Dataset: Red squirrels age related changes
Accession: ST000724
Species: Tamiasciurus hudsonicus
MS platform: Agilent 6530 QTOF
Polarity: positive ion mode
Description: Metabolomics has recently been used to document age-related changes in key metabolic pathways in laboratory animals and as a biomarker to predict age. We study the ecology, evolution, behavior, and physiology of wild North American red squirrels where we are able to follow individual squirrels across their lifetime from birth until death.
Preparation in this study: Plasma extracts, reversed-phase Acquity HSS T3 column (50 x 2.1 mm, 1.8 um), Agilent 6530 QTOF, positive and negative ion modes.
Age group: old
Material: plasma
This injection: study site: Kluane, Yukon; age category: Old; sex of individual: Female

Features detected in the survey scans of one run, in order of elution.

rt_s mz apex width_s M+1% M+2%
910 177.055 7.7e3 5 13 -
911 582.322 4.8e3 4 59 -
912 571.332 2.8e3 4 52 -
912 382.207 8.2e3 4 36 -
912 579.845 4.6e3 5 57 -
912 371.216 4.5e3 5 43 -
912 741.424 4.4e3 4 37 -
912 560.339 3.6e3 4 59 -
912 368.740 3.4e3 4 - -
913 379.729 7.3e3 4 41 -
913 736.469 3.6e3 4 48 -
913 248.186 6.7e3 5 - -
914 315.113 9.7e3 5 25 -
914 231.159 9.1e3 5 - -
914 135.057 7.2e3 5 - -
914 347.186 4.5e3 6 26 -
914 331.085 4.1e3 5 23 26
914 255.154 3.4e3 12 - -
914 195.135 3.1e3 4 - -
914 195.139 2.8e3 4 - -
921 369.155 6.3e3 5 24 -
921 344.244 5.2e3 7 - -
923 439.175 6.8e3 5 28 -
923 408.900 4.6e3 5 53 -
924 604.335 6.2e3 4 49 -
924 601.858 5.8e3 4 64 -
924 582.354 4.6e3 4 55 -
924 410.555 4.1e3 4 63 -
924 593.346 3.1e3 5 56 -
927 180.136 1.3e4 5 - -
927 255.157 4.7e3 9 14 -
929 401.742 6.6e3 4 46 -
929 404.221 6.3e3 4 41 -
929 335.703 3.9e3 7 36 -
929 653.372 1.3e4 7 38 11
929 182.985 1.2e4 538 - -
929 648.417 1.1e4 7 31 11
929 328.249 7.7e3 5 - -
929 338.182 6.0e3 7 16 -
929 591.359 6.0e3 8 33 -
929 393.228 4.6e3 5 43 -
930 391.218 2.8e3 3 - -
931 271.154 3.0e3 6 - -
934 207.136 6.6e3 5 14 -
935 423.575 6.4e3 5 60 -
935 143.963 6.1e3 6 - -
935 233.152 3.1e3 6 - -
935 421.922 2.9e3 4 68 -
935 626.349 6.6e3 4 59 -
935 425.229 6.5e3 4 57 -
935 623.871 6.0e3 4 68 -
935 604.367 5.4e3 4 61 -
936 221.118 3.0e3 3 - -
936 615.355 2.8e3 5 73 -
937 347.222 4.2e3 5 30 -
937 391.210 4.1e3 8 33 -
938 315.136 4.8e3 5 20 -
938 328.249 5.5e3 5 - -
938 267.158 3.3e3 18 - -
939 225.147 3.2e3 8 - -
942 186.985 2.6e3 25 - -
943 265.171 2.7e3 7 - -
944 251.127 5.0e3 6 - -
945 143.960 6.4e3 279 - -
945 426.235 5.4e3 5 41 -
945 423.755 5.3e3 5 49 -
945 415.243 3.3e3 4 49 -
945 412.763 2.8e3 4 41 -
946 635.387 4.7e3 7 - -
946 436.600 3.5e3 4 89 -
946 417.924 3.2e3 5 68 -
946 437.899 2.6e3 4 - -
946 438.250 1.0e4 4 61 -
946 439.905 9.7e3 4 55 -
946 648.361 6.8e3 4 56 -
946 645.884 6.1e3 4 66 -
946 626.380 5.7e3 5 67 -
946 637.372 3.0e3 5 64 -
946 318.197 2.8e3 6 - -
947 360.196 7.4e3 7 40 -
947 357.716 6.0e3 7 38 -
947 432.577 2.7e3 4 60 -
947 697.398 8.2e3 7 38 12
947 692.444 7.3e3 7 40 -
947 387.212 2.6e3 5 - -
949 315.137 8.2e3 6 23 -
949 221.189 4.2e3 4 - -
949 337.118 2.8e3 4 22 -
949 252.157 1.1e4 5 22 -
949 230.176 5.2e3 5 - -
951 235.163 5.6e3 9 18 -
951 143.962 6.8e3 6 - -
952 158.154 2.7e3 8 - -
955 140.989 2.6e3 4 - -
955 359.197 5.1e3 5 29 -
956 452.926 1.3e4 4 69 -
956 454.580 1.1e4 4 76 -
956 272.186 6.7e3 4 15 69
956 670.375 5.9e3 4 71 -
956 451.273 5.2e3 4 65 -
956 447.253 3.9e3 5 59 -
956 168.983 3.1e3 225 - -
957 667.895 6.1e3 4 68 -
957 432.599 5.9e3 4 57 -
957 648.393 5.1e3 4 62 -
957 439.924 3.3e3 4 58 -
957 451.607 3.2e3 4 46 -
957 452.576 3.2e3 4 - -
957 659.382 3.1e3 4 72 -
957 445.600 3.1e3 4 75 -
958 477.213 2.8e3 6 - -
958 437.237 3.5e3 4 - -
959 445.769 4.0e3 4 49 -
959 448.247 3.6e3 5 55 -
961 226.181 1.8e4 5 17 -
963 340.210 4.0e3 6 29 -
963 741.425 4.5e3 7 47 16
963 736.468 4.1e3 7 43 -
964 382.209 7.7e3 7 38 -
964 379.729 6.6e3 7 42 -
964 271.087 6.5e3 6 - -
964 245.116 5.4e3 7 - -
964 223.133 7.0e3 8 - -
964 209.116 6.4e3 6 - -
964 133.558 4.5e3 6 - -
966 207.136 6.2e3 8 - -
966 295.192 3.3e3 5 17 -
966 467.602 1.5e4 4 65 -
966 469.255 1.4e4 4 65 -
966 447.273 6.7e3 5 69 -
966 689.908 5.4e3 4 65 -
966 670.405 5.3e3 4 70 -
966 454.600 3.6e3 4 75 -
966 681.394 2.9e3 4 79 -
966 489.910 2.9e3 4 59 -
967 465.948 6.7e3 4 68 -
967 692.388 5.9e3 4 69 -
967 277.144 5.3e3 6 21 -
967 461.929 4.8e3 4 65 -
967 460.276 4.3e3 4 72 -
967 467.250 3.6e3 5 - -
967 255.162 4.2e3 3 - -
968 140.994 2.7e3 7 - -
969 142.966 5.8e3 530 - -
969 237.147 5.4e3 12 - -
970 355.226 5.5e3 5 28 -
970 547.220 4.1e3 5 25 -
970 569.199 4.1e3 5 33 -
972 281.173 4.4e3 6 - -
972 571.236 3.7e3 4 30 13
972 311.184 3.0e3 11 - -
972 470.261 2.8e3 4 41 -
973 172.977 1.3e4 590 - -
976 483.930 1.7e4 4 76 -
976 461.948 8.8e3 5 82 -
976 476.603 4.7e3 4 77 -
976 474.949 4.6e3 4 91 -
976 714.400 4.6e3 4 68 -
976 711.922 4.5e3 4 70 -
976 692.416 4.2e3 4 73 -
976 469.276 4.2e3 4 78 -
976 481.927 3.2e3 5 - -
976 504.589 2.7e3 4 83 -
976 480.624 6.8e3 4 79 -
977 348.275 8.5e3 5 27 -
977 404.221 6.2e3 7 41 -
977 362.224 3.3e3 8 40 -
977 149.004 3.2e3 151 - -
978 401.743 6.9e3 7 45 -
978 618.156 5.9e3 7 48 12
979 251.178 3.5e3 7 - -
979 373.212 2.7e3 7 - -
979 249.148 2.6e3 5 - -
981 183.079 2.7e3 6 - -
982 421.273 2.9e3 5 32 -
983 515.297 2.9e3 5 - -
984 573.231 8.2e3 5 31 14
984 143.960 7.4e3 36 - -
984 551.250 6.8e3 5 35 -
984 777.694 5.5e3 5 21 -
984 375.217 4.6e3 5 19 39
984 733.936 3.9e3 4 69 -
985 476.623 1.1e4 5 76 -
985 495.299 7.7e3 5 72 -
985 489.624 6.0e3 4 61 -
985 483.951 5.9e3 4 78 -
985 736.413 4.2e3 4 79 -
985 714.430 3.7e3 4 65 -
985 482.297 3.3e3 3 65 -
985 519.263 3.0e3 3 71 -
985 491.278 5.5e3 4 66 -
985 496.603 3.0e3 4 - -
987 384.273 4.3e3 4 33 -
988 357.203 3.3e3 5 29 -
989 252.194 8.9e3 5 22 -
989 230.212 6.4e3 5 18 -
989 140.989 2.7e3 9 - -
990 248.100 5.5e3 5 27 -
991 511.163 2.8e3 6 - -
991 457.244 9.2e3 5 30 9
991 537.272 3.9e3 5 39 -
992 426.234 5.6e3 7 39 -
992 423.756 4.9e3 7 45 -
992 269.134 2.6e3 6 - -
993 491.298 1.3e4 5 78 -
993 509.975 8.5e3 4 76 -
993 504.301 6.0e3 4 72 -
993 498.626 5.9e3 5 75 -
993 510.644 3.5e3 4 - -
993 496.972 3.5e3 5 83 -
993 755.949 3.2e3 4 81 -
993 736.444 2.8e3 3 82 -
993 532.287 2.7e3 6 - -
993 533.937 2.7e3 4 72 -
993 389.459 2.6e3 5 - -
994 505.954 6.4e3 4 78 -
994 511.277 3.4e3 5 - -
994 758.425 3.1e3 4 78 -
994 376.268 4.0e3 6 - -
995 299.163 8.1e3 5 16 -
995 330.264 3.9e3 8 23 -
995 277.180 1.1e4 5 21 -
995 193.120 3.8e3 6 - -
998 404.208 7.6e3 5 23 7
999 387.182 1.4e4 5 26 -
999 290.213 5.0e3 5 - -
999 290.211 4.4e3 6 - -
1001 528.622 7.1e3 4 11 -
1001 513.301 6.0e3 4 88 -
1001 520.628 5.6e3 4 75 -
1001 518.976 5.5e3 4 85 -
1001 511.649 3.6e3 4 66 -
1001 139.966 3.6e3 86 - -
1001 525.955 3.0e3 4 - -
1002 505.974 1.3e4 4 85 -
1002 524.650 9.0e3 4 66 -
1002 401.715 4.1e3 4 - -
1002 140.993 2.8e3 14 - -
1002 446.139 4.6e3 8 55 -
1002 400.469 3.0e3 4 32 -
1004 227.164 9.0e3 5 - -
1004 235.132 6.2e3 6 15 -
1004 213.149 3.1e3 6 - -
1004 195.138 1.1e4 5 17 -
1004 445.767 4.0e3 8 56 -
1005 448.247 4.4e3 7 38 -
1005 253.144 3.0e3 4 - -
1005 406.249 2.6e3 6 - -
1005 281.096 2.7e3 4 - -
1006 401.247 4.2e3 5 - -
1006 263.131 3.7e3 4 - -
1006 224.102 3.6e3 5 - -
1006 240.069 3.6e3 6 - -
1006 271.088 5.3e3 6 15 -
1007 194.118 1.3e4 6 - -
1008 223.167 1.3e4 9 - -
1008 201.185 5.6e3 8 20 -
1009 412.721 3.9e3 4 52 -
1009 542.632 1.6e4 4 79 -
1009 520.649 1.2e4 5 98 -
1009 539.326 7.8e3 5 84 -
1009 527.977 6.4e3 5 81 -
1009 535.305 6.1e3 4 73 -
1009 411.475 5.8e3 4 - -
1009 533.652 5.2e3 4 79 -
1009 411.730 4.0e3 3 32 -
1009 526.323 3.1e3 4 92 -
1010 412.973 3.8e3 5 17 -
1010 411.219 2.8e3 6 - -
1010 540.631 2.6e3 4 - -
1010 197.095 5.2e3 6 16 -
1011 183.173 2.7e3 9 - -
1011 140.994 2.6e3 4 - -
1011 140.988 2.6e3 10 - -
1012 143.961 7.6e3 26 - -
1013 257.173 3.8e3 5 - -
1013 680.007 3.6e3 6 97 -
1013 279.158 1.4e4 5 18 -
1014 257.116 5.6e3 6 19 -
1014 235.135 5.2e3 6 - -
1017 555.654 1.5e4 4 79 -
1017 557.306 1.4e4 4 75 -
1017 535.324 1.2e4 4 94 -
1017 554.001 7.0e3 4 75 -
1017 422.485 5.7e3 4 42 -
1017 423.728 5.3e3 4 46 -
1017 549.978 4.8e3 4 89 -
1017 423.979 4.8e3 4 - -
1017 422.736 3.9e3 4 - -
1017 421.243 3.3e3 4 36 -
1017 422.225 3.0e3 4 39 81
1017 540.998 3.0e3 4 85 -
1017 542.651 5.5e3 4 78 -
1017 548.325 4.8e3 4 82 -
1018 353.230 8.7e3 11 19 -
1018 295.225 2.8e3 5 - -
1020 438.143 3.2e3 5 57 -
1020 221.152 2.7e3 7 - -
1020 362.219 5.1e3 5 23 -
1020 192.074 4.2e3 5 23 -
1020 168.983 3.4e3 147 - -
1021 169.159 7.3e3 5 12 -
1021 327.181 3.8e3 5 20 -
1021 399.111 2.8e3 4 25 -
1022 261.147 3.3e3 4 22 -
1023 143.962 7.1e3 3 - -
1023 239.162 6.7e3 17 15 -
1023 313.182 2.7e3 6 - -
1023 239.164 6.5e3 5 15 -
1024 570.329 1.2e4 4 92 -
1024 550.000 1.2e4 4 82 -
1024 571.982 1.0e4 4 96 -
1024 433.492 6.9e3 4 33 -
1024 568.677 6.0e3 4 73 -
1024 433.743 5.6e3 3 - -
1024 434.734 5.3e3 4 47 -
1024 557.328 4.7e3 4 23 -
1024 434.983 4.5e3 4 - -
1024 162.626 4.9e3 4 - -
1024 563.002 4.4e3 5 82 -
1024 564.655 3.9e3 5 91 -
1024 432.251 3.5e3 4 39 -
1024 432.503 3.0e3 4 - -
1025 324.244 8.1e3 5 28 -
1025 359.220 5.3e3 5 24 -
1026 342.264 3.5e3 5 - -
1026 143.994 3.2e3 6 - -
1026 327.009 4.1e3 8 13 96
1026 227.165 2.9e3 5 - -
1027 267.157 1.6e4 5 18 -
1027 348.991 6.6e3 9 10 97
1027 139.966 3.6e3 83 - -
1030 257.171 4.3e3 6 - -
1031 223.167 9.5e3 5 - -
1031 586.657 8.5e3 4 83 -
1031 444.498 6.0e3 4 47 -
1031 201.184 4.7e3 5 21 -
1031 572.000 4.7e3 4 71 -
1031 583.352 4.2e3 4 89 -
1031 443.259 3.6e3 4 43 -
1031 577.676 3.4e3 5 92 -
1031 579.330 3.3e3 5 82 -
1031 443.509 2.8e3 4 - -
1031 274.274 1.4e4 5 21 -
1031 585.004 9.8e3 5 81 -
1031 564.674 7.9e3 4 96 -
1031 444.751 5.4e3 4 - -
1031 445.741 4.7e3 5 52 -
1031 445.990 4.6e3 4 32 -
1034 199.169 3.4e3 6 16 -
1036 276.200 6.0e3 5 - -
1036 443.235 2.9e3 3 - -
1037 207.137 3.8e3 6 17 -
1037 599.681 6.9e3 4 93 -
1037 579.349 6.0e3 5 90 -
1037 601.665 5.5e3 6 64 -
1037 592.352 3.0e3 4 66 -
1037 185.153 2.8e3 8 - -
1038 455.506 6.1e3 4 46 -
1038 601.332 5.8e3 4 91 -
1038 455.757 5.3e3 4 - -
1038 456.748 5.1e3 4 48 -
1038 456.997 4.1e3 3 33 -
1038 586.677 3.7e3 4 65 -
1038 598.026 3.7e3 4 80 -
1038 454.266 3.7e3 4 43 -
1038 272.259 3.0e3 5 32 -
1038 454.516 2.8e3 3 - -
1038 193.123 3.0e3 6 - -
1039 97.969 6.9e3 441 - -
1039 140.994 2.8e3 8 - -
1040 299.184 7.0e3 6 16 -
1040 318.302 4.0e3 5 - -
1041 349.203 3.6e3 5 - -
1041 371.186 3.2e3 5 35 -
1043 143.959 7.8e3 2 - -
1043 213.151 2.6e3 5 - -
1044 616.007 4.5e3 4 71 -
1044 465.272 3.0e3 3 58 -
1044 465.524 2.7e3 4 - -
1044 466.513 5.4e3 4 60 -
1044 594.026 5.3e3 4 99 -
1044 614.355 5.2e3 4 94 -
1044 466.764 4.5e3 4 - -
1044 467.754 4.1e3 5 62 -
1044 468.005 4.0e3 4 29 -
1045 140.988 2.8e3 5 - -
1046 345.169 6.5e3 5 - -
1048 300.200 1.2e4 5 - -
1048 301.207 3.0e3 4 - -
1049 311.187 1.5e4 5 20 -
1049 223.167 1.4e4 5 - -
1049 230.249 7.5e3 5 14 -
1049 201.185 4.7e3 5 - -
1049 183.174 3.9e3 5 15 -
1050 477.519 5.0e3 4 42 -
1050 478.761 3.7e3 4 54 -
1050 273.104 3.5e3 7 - -
1050 608.703 3.7e3 5 106 -
1050 479.008 3.6e3 4 38 -
